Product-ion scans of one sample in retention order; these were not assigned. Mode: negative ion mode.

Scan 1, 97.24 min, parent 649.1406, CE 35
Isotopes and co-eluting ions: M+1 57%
325.6602=8 | 342.1329=5 | 394.9575=10 | 474.1868=4 | 527.3885=6 | 563.3957=6 | 564.8340=5 | 573.4185=6 | 576.5276=5 | 594.4359=10 | 605.2160=100 | 630.5960=18 | 631.4266=6

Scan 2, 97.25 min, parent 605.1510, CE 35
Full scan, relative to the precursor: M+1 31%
269.1083=100 | 442.9492=6 | 455.3347=4 | 473.2650=46 | 545.2853=46 | 558.3022=5 | 563.2465=78 | 587.2842=23

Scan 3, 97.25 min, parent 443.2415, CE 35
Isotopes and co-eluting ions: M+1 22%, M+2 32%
269.9765=15 | 275.2172=5 | 277.3305=11 | 293.1081=17 | 309.2677=4 | 315.2679=5 | 337.2775=9 | 353.2801=34 | 365.2705=9 | 369.3890=5 | 381.4025=11 | 385.4405=7 | 387.4352=100 | 397.2995=11 | 398.4251=12 | 399.2982=23 | 405.2849=5 | 407.3618=17 | 415.3991=4 | 425.2111=58

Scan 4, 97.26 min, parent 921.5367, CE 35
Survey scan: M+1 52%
414.2709=4 | 415.4372=7 | 416.4133=5 | 417.4791=5 | 431.2935=4 | 487.4064=14 | 488.3325=7 | 489.6559=6 | 491.4314=4 | 505.6135=8 | 506.3125=12 | 507.4466=11 | 508.3702=6 | 509.2361=8 | 758.5588=5 | 775.7263=24 | 776.6506=81 | 777.5834=100 | 879.7101=8 | 890.7926=5

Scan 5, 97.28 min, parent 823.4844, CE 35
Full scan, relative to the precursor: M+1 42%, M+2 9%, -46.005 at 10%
249.9743=17 | 269.2950=6 | 458.1951=8 | 494.4380=29 | 549.8788=9 | 567.5829=11 | 572.2101=12 | 575.7435=7 | 617.4219=32 | 652.6945=14 | 653.7631=15 | 725.8121=9 | 727.6567=10 | 735.9008=7 | 747.2608=8 | 756.2371=30 | 777.3346=10 | 778.4905=50 | 779.4847=8 | 786.7919=29 | 787.5193=100 | 788.6123=55 | 789.6159=8 | 792.4857=16 | 805.6218=17 | 806.4595=39 | 808.5572=8 | 819.2194=9

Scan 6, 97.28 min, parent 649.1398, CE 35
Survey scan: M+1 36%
353.2282=9 | 355.1101=5 | 410.2125=20 | 443.3318=7 | 467.4117=5 | 575.2526=7 | 577.6286=8 | 581.3871=13 | 587.4136=18 | 592.5935=4 | 594.6050=47 | 605.1498=100 | 605.7576=33 | 619.8663=6 | 631.1996=27 | 632.6035=4

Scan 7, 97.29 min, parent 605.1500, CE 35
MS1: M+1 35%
269.0342=100 | 311.3093=6 | 443.3180=9 | 455.2091=5 | 473.2064=49 | 545.2020=55 | 558.2827=11 | 559.8751=4 | 561.6105=4 | 563.2780=91 | 569.4286=5 | 586.6810=5 | 587.3587=27

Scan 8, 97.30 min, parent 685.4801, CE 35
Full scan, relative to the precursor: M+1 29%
255.2823=28 | 279.2810=100 | 423.4449=17 | 593.3713=6 | 601.2603=4 | 610.9418=8 | 621.1154=10 | 623.0443=6 | 625.2995=5 | 627.5216=4 | 639.9279=10 | 666.8761=12 | 668.0672=8

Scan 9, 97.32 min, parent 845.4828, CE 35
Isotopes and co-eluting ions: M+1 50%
553.6364=19 | 681.5938=6 | 699.6025=100 | 781.1111=12

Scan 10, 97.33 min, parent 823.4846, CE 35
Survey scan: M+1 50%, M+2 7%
494.2798=8 | 514.8768=8 | 538.2893=4 | 546.5504=7 | 553.6337=10 | 594.3420=5 | 738.0930=4 | 748.4327=6 | 771.6030=8 | 777.7227=10 | 778.3396=19 | 780.4397=4 | 786.6209=14 | 788.1764=100 | 789.0255=8 | 792.7075=7 | 806.7820=14 | 808.1832=9 | 809.0374=7

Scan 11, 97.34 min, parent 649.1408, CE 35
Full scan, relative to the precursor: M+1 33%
213.0067=4 | 339.2255=4 | 363.3539=5 | 466.1674=6 | 521.1312=5 | 563.3053=5 | 602.6111=6 | 605.2519=100 | 613.3111=10 | 630.5723=22 | 631.4424=11

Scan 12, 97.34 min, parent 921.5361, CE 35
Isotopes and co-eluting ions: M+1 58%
414.2933=5 | 431.3806=7 | 432.1979=4 | 488.2949=9 | 489.2941=6 | 490.4473=8 | 506.3234=8 | 507.4191=11 | 508.3744=10 | 758.5060=6 | 759.4933=8 | 775.5258=19 | 776.6102=100 | 777.6569=46 | 823.4162=4 | 876.7284=4

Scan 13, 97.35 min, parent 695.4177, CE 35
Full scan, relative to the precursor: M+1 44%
207.1942=7 | 213.1969=5 | 301.1738=6 | 309.2875=4 | 357.3654=7 | 394.2548=6 | 461.2952=5 | 480.8236=8 | 541.1866=5 | 551.3195=13 | 567.4986=6 | 607.4968=7 | 631.0621=100 | 633.4711=4 | 637.8237=5 | 641.9690=7 | 649.2386=9 | 649.8848=6 | 651.4161=21 | 657.4777=6 | 663.6024=7 | 675.2356=5 | 677.0020=9 | 678.1927=10 | 679.5948=5

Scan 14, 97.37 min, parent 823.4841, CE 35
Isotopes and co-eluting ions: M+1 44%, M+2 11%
414.3588=9 | 493.3506=13 | 494.4274=45 | 613.4915=11 | 615.2972=20 | 659.3849=7 | 673.0275=11 | 674.0795=8 | 682.2083=10 | 710.3934=16 | 721.1520=13 | 726.7095=13 | 736.1512=10 | 748.3698=18 | 765.5692=24 | 777.2083=9 | 778.0674=43 | 778.7790=10 | 780.0843=12 | 786.2670=42 | 787.4504=100 | 788.5411=62 | 796.6758=10 | 805.0566=8 | 805.9881=31 | 806.7663=18 | 808.1746=9 | 809.6161=9

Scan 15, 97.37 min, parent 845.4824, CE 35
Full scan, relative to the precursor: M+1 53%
535.6421=5 | 553.6463=19 | 681.5264=8 | 699.5397=100 | 781.0856=22

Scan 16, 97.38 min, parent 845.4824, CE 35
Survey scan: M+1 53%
535.4564=7 | 553.5369=18 | 554.4565=5 | 681.4734=6 | 699.5345=100 | 700.6193=47 | 781.9833=4

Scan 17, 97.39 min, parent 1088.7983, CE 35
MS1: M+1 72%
443.4128=7 | 491.2501=9 | 717.4166=5 | 729.3729=10 | 741.5301=20 | 749.4780=28 | 758.9186=27 | 780.9894=7 | 788.6022=19 | 789.6829=15 | 790.5914=17 | 807.9808=6 | 835.8208=16 | 836.6898=15 | 845.8604=11 | 861.1210=26 | 925.2035=7 | 1004.7865=20 | 1043.2749=49 | 1043.8848=100 | 1053.2844=10 | 1056.3859=6 | 1057.3662=8 | 1066.9174=25 | 1071.1942=37

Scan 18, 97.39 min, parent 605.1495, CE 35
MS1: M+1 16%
269.0789=100 | 311.2686=10 | 473.3580=31 | 545.2964=63 | 559.2130=14 | 563.2283=91 | 564.4297=5 | 586.6887=12 | 587.3409=22

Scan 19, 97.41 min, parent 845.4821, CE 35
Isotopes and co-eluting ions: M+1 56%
535.4886=5 | 553.6465=18 | 681.6265=6 | 699.5610=100 | 781.0762=18

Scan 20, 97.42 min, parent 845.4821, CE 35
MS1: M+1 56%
553.5565=14 | 554.6359=6 | 681.5266=7 | 699.5732=100 | 700.5742=39

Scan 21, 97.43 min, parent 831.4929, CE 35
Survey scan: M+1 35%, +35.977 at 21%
341.2699=6 | 355.3998=6 | 507.5679=7 | 511.3081=5 | 512.3903=7 | 537.4100=100 | 538.4988=7 | 575.3627=48 | 576.4592=5 | 577.2723=8 | 609.2569=10 | 637.5316=10 | 641.6701=8 | 651.7713=10 | 717.1542=5 | 719.5633=5 | 733.4267=16 | 739.4984=5 | 741.4427=7 | 761.6389=28 | 762.7491=8 | 773.4122=7 | 784.5790=5 | 786.4922=8 | 787.5862=10 | 795.1605=20 | 803.4975=7 | 829.3896=5

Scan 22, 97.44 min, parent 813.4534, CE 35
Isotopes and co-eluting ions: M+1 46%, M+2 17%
253.2336=100 | 455.3193=21 | 468.9846=37 | 482.3051=72 | 503.5670=22 | 509.1490=36 | 522.1826=35 | 525.2725=20 | 527.5758=79 | 555.0563=27 | 565.2047=26 | 588.8632=17 | 651.2054=61 | 678.6887=30 | 685.3655=33 | 719.4744=21 | 721.2086=71 | 738.2767=16 | 741.4888=25 | 767.3737=34 | 768.6087=59 | 769.9334=61 | 774.6440=68 | 775.9680=21 | 777.4142=40 | 785.3531=39 | 794.0532=23 | 795.0240=29

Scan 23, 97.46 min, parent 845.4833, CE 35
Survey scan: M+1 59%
535.5838=5 | 553.5588=15 | 554.5687=5 | 681.5992=7 | 699.5450=100 | 700.5734=46

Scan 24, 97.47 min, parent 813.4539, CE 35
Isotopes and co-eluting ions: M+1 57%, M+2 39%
279.0964=41 | 321.3445=30 | 397.2065=15 | 415.1320=38 | 478.2577=14 | 482.4038=80 | 483.3383=16 | 502.4788=16 | 513.4227=16 | 535.4632=32 | 597.6212=16 | 639.3892=24 | 658.6424=42 | 670.1508=35 | 683.5687=67 | 701.5776=33 | 729.5236=77 | 749.5002=100 | 757.4943=23 | 769.5591=17 | 771.0977=17 | 775.7549=80 | 776.6848=38 | 777.6217=20 | 779.3635=18 | 789.7469=24 | 795.7023=46 | 796.5922=22

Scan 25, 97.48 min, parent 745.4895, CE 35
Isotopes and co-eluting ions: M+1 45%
255.2744=10 | 285.2343=7 | 415.3094=6 | 509.6080=9 | 581.5390=6 | 599.4885=100 | 681.1673=17 | 701.0542=5 | 727.5754=13

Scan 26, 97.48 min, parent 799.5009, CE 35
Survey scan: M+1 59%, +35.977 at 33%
413.2936=22 | 431.2214=19 | 487.3779=49 | 505.4589=100 | 707.5389=4 | 725.5264=17 | 755.2181=5 | 780.9018=9

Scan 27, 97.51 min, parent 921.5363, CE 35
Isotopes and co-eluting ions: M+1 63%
431.3559=8 | 487.4236=8 | 489.4646=4 | 505.4190=10 | 507.5192=9 | 774.6125=9 | 775.6630=100

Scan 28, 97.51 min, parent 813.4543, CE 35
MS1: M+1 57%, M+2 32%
273.2052=11 | 291.2750=26 | 298.7213=13 | 309.1151=17 | 316.0359=24 | 342.7729=16 | 410.2029=13 | 445.4653=11 | 454.3788=56 | 455.1634=11 | 482.3179=12 | 535.1418=21 | 555.5319=9 | 721.6403=19 | 725.0470=10 | 727.9678=32 | 733.3967=24 | 741.3333=13 | 744.2567=12 | 747.0426=15 | 766.9708=12 | 767.5889=24 | 768.9713=46 | 777.0477=100 | 783.4913=31 | 793.4446=15 | 794.2387=9 | 810.2770=12

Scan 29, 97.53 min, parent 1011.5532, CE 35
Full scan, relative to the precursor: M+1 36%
404.3458=26 | 524.0604=8 | 615.9759=26 | 630.6297=13 | 681.2743=30 | 759.4876=15 | 762.7164=23 | 772.3713=28 | 775.5884=50 | 799.7701=32 | 813.2267=14 | 815.7844=8 | 835.3286=9 | 855.2117=36 | 863.9973=100 | 880.0908=11 | 885.2980=26 | 891.4257=37 | 937.5247=15 | 943.8015=30 | 965.1324=18 | 967.2742=84 | 970.2150=45 | 978.3384=24 | 982.3027=37 | 993.3881=19 | 994.4420=17 | 1007.2275=13

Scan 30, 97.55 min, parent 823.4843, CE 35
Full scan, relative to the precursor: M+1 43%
273.2923=10 | 313.1464=17 | 339.2225=10 | 434.0817=27 | 492.2675=15 | 494.1770=23 | 498.4617=11 | 505.3356=12 | 507.5969=17 | 526.4785=10 | 569.5013=14 | 578.5345=49 | 607.8074=14 | 623.4927=10 | 697.5372=27 | 709.6481=11 | 734.6791=10 | 765.2286=14 | 776.9158=100 | 777.7871=30 | 779.4014=29 | 780.6030=12 | 786.6628=64 | 787.5989=64 | 791.4291=16 | 793.7401=15 | 804.2637=49 | 805.4670=65

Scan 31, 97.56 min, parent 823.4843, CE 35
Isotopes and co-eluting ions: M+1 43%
340.2774=10 | 365.6959=7 | 405.2092=7 | 406.2825=10 | 471.9724=7 | 494.3940=46 | 495.3050=16 | 510.2842=25 | 563.5607=10 | 578.2960=5 | 610.4459=11 | 628.9374=18 | 652.3232=6 | 660.3050=12 | 735.6308=7 | 741.4592=14 | 761.0748=30 | 763.1018=5 | 771.2961=13 | 779.7075=100 | 781.6065=20 | 786.6339=20 | 788.6097=73 | 789.5799=37 | 790.6851=22 | 806.8613=29 | 807.5895=19 | 808.6557=60

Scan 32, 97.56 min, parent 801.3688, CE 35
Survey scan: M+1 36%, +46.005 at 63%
269.0992=100 | 311.2000=4 | 413.4079=4 | 414.4278=5 | 431.3860=5 | 432.4321=5 | 443.1920=9 | 487.5093=9 | 488.4203=14 | 489.3782=6 | 505.4684=11 | 506.5109=17 | 545.2938=17 | 563.2308=25 | 669.4282=43 | 754.8442=6

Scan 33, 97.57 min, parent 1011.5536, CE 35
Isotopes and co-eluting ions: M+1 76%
460.9449=13 | 599.4662=21 | 680.7738=26 | 753.7571=21 | 806.3267=35 | 828.8125=33 | 847.3674=13 | 865.6777=22 | 917.7219=64 | 926.8846=100 | 949.9088=10 | 956.8032=17 | 965.4531=69 | 967.5112=17 | 972.6125=37 | 975.6459=30 | 993.5042=13

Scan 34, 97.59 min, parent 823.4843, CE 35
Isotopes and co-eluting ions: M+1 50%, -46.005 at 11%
269.2567=7 | 329.1002=6 | 373.2780=6 | 415.1284=16 | 495.5643=15 | 511.3857=13 | 545.4253=7 | 551.3340=8 | 585.1095=7 | 591.1327=9 | 593.3706=6 | 638.3546=10 | 677.0547=18 | 693.6661=5 | 748.9433=5 | 759.4985=8 | 761.0035=6 | 764.4514=9 | 776.9641=100 | 778.1088=16 | 778.8032=11 | 786.6926=71 | 787.7240=54 | 788.5369=6 | 804.7645=19 | 805.4739=36 | 806.3874=11 | 813.7459=8

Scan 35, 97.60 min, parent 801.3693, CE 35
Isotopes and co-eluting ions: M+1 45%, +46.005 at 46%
269.0668=100 | 413.3939=5 | 443.2433=6 | 488.5050=11 | 505.3733=5 | 506.4525=9 | 545.3151=13 | 563.2614=27 | 651.4335=6 | 669.4337=46 | 726.4213=5

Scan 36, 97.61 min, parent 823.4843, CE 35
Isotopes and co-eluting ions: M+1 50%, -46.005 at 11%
369.2083=12 | 468.3543=8 | 493.9401=7 | 495.2363=20 | 531.3215=19 | 539.2402=8 | 549.4918=8 | 598.2968=7 | 609.5378=24 | 632.3251=6 | 693.7981=11 | 709.8047=19 | 741.3934=16 | 751.5154=21 | 757.1478=28 | 779.4357=100 | 781.5964=61 | 783.7186=18 | 784.8073=8 | 786.4561=30 | 787.6431=36 | 788.4936=46 | 789.5757=57 | 790.6461=30 | 795.7809=17 | 805.6749=6 | 807.3417=54 | 808.2966=11

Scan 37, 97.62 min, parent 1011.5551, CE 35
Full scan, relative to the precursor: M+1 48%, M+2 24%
747.6497=22 | 762.0298=28 | 837.4263=27 | 859.8186=11 | 866.5140=23 | 880.5516=15 | 883.2485=26 | 937.1582=61 | 969.8976=32 | 973.6716=100 | 979.4248=35 | 984.4785=50 | 989.2168=39 | 992.4640=43

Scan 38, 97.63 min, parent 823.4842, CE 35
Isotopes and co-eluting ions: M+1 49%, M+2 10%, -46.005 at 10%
443.1990=10 | 453.4129=17 | 493.4587=6 | 582.5854=8 | 583.3466=8 | 587.2217=11 | 653.3954=4 | 686.7327=14 | 717.7030=11 | 727.6887=7 | 735.5218=7 | 759.3411=12 | 776.9846=58 | 777.7464=8 | 778.8967=12 | 786.6727=100 | 787.5131=45 | 788.6896=23 | 795.3815=4 | 804.4916=32 | 805.4233=8 | 807.2339=8

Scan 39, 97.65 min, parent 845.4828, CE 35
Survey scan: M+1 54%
553.5822=7 | 554.5862=11 | 682.5232=7 | 699.6578=32 | 700.5600=100 | 701.6172=24

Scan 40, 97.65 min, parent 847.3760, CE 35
553.5670=4 | 554.5991=12 | 682.5272=6 | 699.5961=21 | 700.5560=100 | 701.5533=19

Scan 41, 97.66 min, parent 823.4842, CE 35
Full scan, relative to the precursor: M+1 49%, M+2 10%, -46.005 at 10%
234.9939=15 | 268.9224=10 | 325.3999=10 | 326.2868=9 | 347.3210=21 | 365.3998=11 | 494.4589=50 | 496.2286=17 | 619.6016=12 | 632.3702=19 | 660.0494=12 | 691.6418=11 | 709.3817=15 | 728.3336=24 | 729.8885=29 | 745.6144=12 | 751.4818=27 | 757.6822=15 | 763.5624=9 | 778.8941=20 | 779.5503=58 | 781.3750=10 | 786.8093=48 | 788.8091=17 | 789.6685=100 | 790.3793=15 | 806.5633=33 | 807.4680=38

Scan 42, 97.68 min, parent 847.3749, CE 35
553.5562=6 | 554.5427=13 | 682.4066=7 | 699.7110=33 | 700.5384=100 | 701.5507=24

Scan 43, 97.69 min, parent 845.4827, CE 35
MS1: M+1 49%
553.6158=6 | 554.6116=11 | 682.6119=4 | 699.5858=22 | 700.5667=100 | 701.5522=26

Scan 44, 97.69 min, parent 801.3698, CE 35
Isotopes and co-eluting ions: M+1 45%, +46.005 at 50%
269.0936=100 | 270.0915=33 | 311.0393=4 | 443.3037=8 | 545.2941=14 | 546.2733=6 | 563.1973=33 | 564.2714=14 | 669.4498=24 | 670.5213=28 | 756.3865=5

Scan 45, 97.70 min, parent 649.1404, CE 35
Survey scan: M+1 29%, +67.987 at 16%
271.2133=5 | 371.1495=7 | 391.4737=4 | 395.2972=4 | 439.0724=5 | 440.5333=5 | 467.7590=15 | 479.3228=7 | 532.4698=5 | 558.8717=8 | 580.9349=6 | 587.9553=19 | 589.2733=11 | 593.5463=14 | 594.5549=26 | 595.3300=19 | 602.5284=11 | 603.4542=13 | 605.3074=100 | 612.1707=11 | 616.3444=8 | 627.7390=6 | 630.8381=21 | 631.4901=33

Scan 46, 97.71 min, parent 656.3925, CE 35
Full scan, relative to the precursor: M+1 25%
199.1252=100 | 378.2408=12 | 387.3973=16 | 389.3306=14 | 403.4631=4 | 427.4088=5 | 428.3089=6 | 431.2591=5 | 450.3876=6 | 474.4794=64 | 499.2991=11 | 539.5108=8 | 546.1170=9 | 557.6552=5 | 558.4034=4 | 593.1774=7 | 610.3925=55 | 613.4448=14 | 624.3659=10 | 625.7988=12 | 637.8038=12 | 638.5438=6 | 639.4860=15 | 640.4420=9 | 641.5222=20 | 647.3386=6

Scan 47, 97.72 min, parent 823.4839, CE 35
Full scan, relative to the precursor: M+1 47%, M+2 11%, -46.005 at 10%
306.2703=5 | 312.2056=4 | 363.3417=7 | 422.3357=7 | 479.5867=16 | 494.3605=37 | 512.4395=6 | 514.4284=10 | 556.2638=9 | 568.1472=7 | 600.9001=13 | 674.2803=14 | 687.9135=11 | 708.3176=6 | 719.8977=21 | 738.6987=5 | 741.2582=11 | 743.7047=19 | 769.6744=15 | 777.2920=18 | 778.5807=26 | 786.6268=59 | 787.7806=100 | 788.7426=23 | 804.9786=14 | 806.6650=67

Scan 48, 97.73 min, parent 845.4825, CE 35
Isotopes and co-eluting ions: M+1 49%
553.5643=5 | 554.5650=12 | 682.6706=5 | 699.6772=25 | 700.5915=100 | 701.6105=22

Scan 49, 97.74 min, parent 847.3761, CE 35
553.5909=6 | 554.5706=12 | 682.6296=7 | 699.5755=22 | 700.5323=100 | 701.5250=23

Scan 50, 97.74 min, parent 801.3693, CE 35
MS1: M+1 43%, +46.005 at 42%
269.0426=100 | 270.0558=20 | 443.1338=4 | 444.2245=5 | 545.1865=11 | 563.2457=24 | 564.2739=16 | 669.4092=36 | 670.5361=33

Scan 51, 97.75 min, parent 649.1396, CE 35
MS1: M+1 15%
279.3431=6 | 350.9611=5 | 365.4503=10 | 392.4476=6 | 408.4886=7 | 448.3169=11 | 460.6650=5 | 503.5115=8 | 517.5820=14 | 565.2699=7 | 587.5419=22 | 591.2471=6 | 593.6218=35 | 594.5775=11 | 595.5018=19 | 603.0950=11 | 605.2627=100 | 606.4965=8 | 608.3378=6 | 612.9349=7 | 613.8112=21 | 630.1356=9 | 631.1929=40

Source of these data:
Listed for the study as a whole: Petroselinum crispum, blank sample
Acquired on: LTQ-FT (Thermo Fisher Scientific)
This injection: cultivar: Paramount; treatment: cultivation shelf grown, 34S labeled; organism: Petroselinum crispum
Study: LC-MS analysis of parsley
